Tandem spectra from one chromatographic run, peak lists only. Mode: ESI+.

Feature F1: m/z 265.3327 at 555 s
107.100 24
109.146 17
121.140 45
125.091 16
135.145 40
139.097 16
149.122 41
153.049 34
163.127 26
167.033 86
177.089 46
191.110 38
194.038 100
195.062 44

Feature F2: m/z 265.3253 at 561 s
107.145 48
109.075 15
111.137 21
125.126 23
135.144 47
149.112 54
153.120 29
163.204 32
167.051 91
173.102 25
177.065 87
191.105 30
194.047 100
195.039 65

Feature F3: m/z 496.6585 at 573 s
236.126 12
478.349 100
479.301 28
480.389 6

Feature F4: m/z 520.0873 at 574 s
184.075 100
185.048 6
415.199 14
416.238 11
431.219 53
432.172 7
432.330 3
502.337 91
503.245 18

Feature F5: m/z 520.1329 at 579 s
184.075 29
415.313 33
416.329 10
431.277 100
432.255 30
433.259 6
459.240 15
460.264 6
502.300 26
503.250 6

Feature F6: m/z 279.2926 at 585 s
107.114 10
131.122 16
135.140 40
145.122 12
149.140 30
159.132 16
163.107 15
167.119 11
173.113 16
177.092 51
181.077 17
191.118 26
208.093 100
209.085 22

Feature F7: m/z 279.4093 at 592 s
121.031 12
135.111 23
137.112 12
145.136 12
149.093 15
163.047 12
168.210 11
169.065 16
177.164 16
181.049 14
190.966 11
206.953 13
208.069 100
209.100 30

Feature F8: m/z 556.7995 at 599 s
279.186 100
512.243 6
537.246 7
538.313 13
539.308 17
540.300 8

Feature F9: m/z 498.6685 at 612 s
236.154 11
480.376 100
481.323 32
482.333 6

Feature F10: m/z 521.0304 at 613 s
184.082 100
417.284 26
418.286 6
433.294 84
434.282 23
461.244 10
504.308 82

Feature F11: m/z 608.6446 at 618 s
236.114 4
478.342 53
479.353 24
480.350 5
496.333 100
497.304 31
498.298 4

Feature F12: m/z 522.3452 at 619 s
184.036 100
185.070 5
395.269 5
418.265 5
433.295 18
434.254 15
504.326 79
505.319 15
506.301 7

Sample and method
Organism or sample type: Fungi
Acquired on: amaZon X
Preparation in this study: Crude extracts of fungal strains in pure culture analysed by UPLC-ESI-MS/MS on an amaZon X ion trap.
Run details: method: UPLC-ESI-MS/MS, amaZon X; material: crude extract of pure fungal culture; setting: root endosphere isolate
Dataset: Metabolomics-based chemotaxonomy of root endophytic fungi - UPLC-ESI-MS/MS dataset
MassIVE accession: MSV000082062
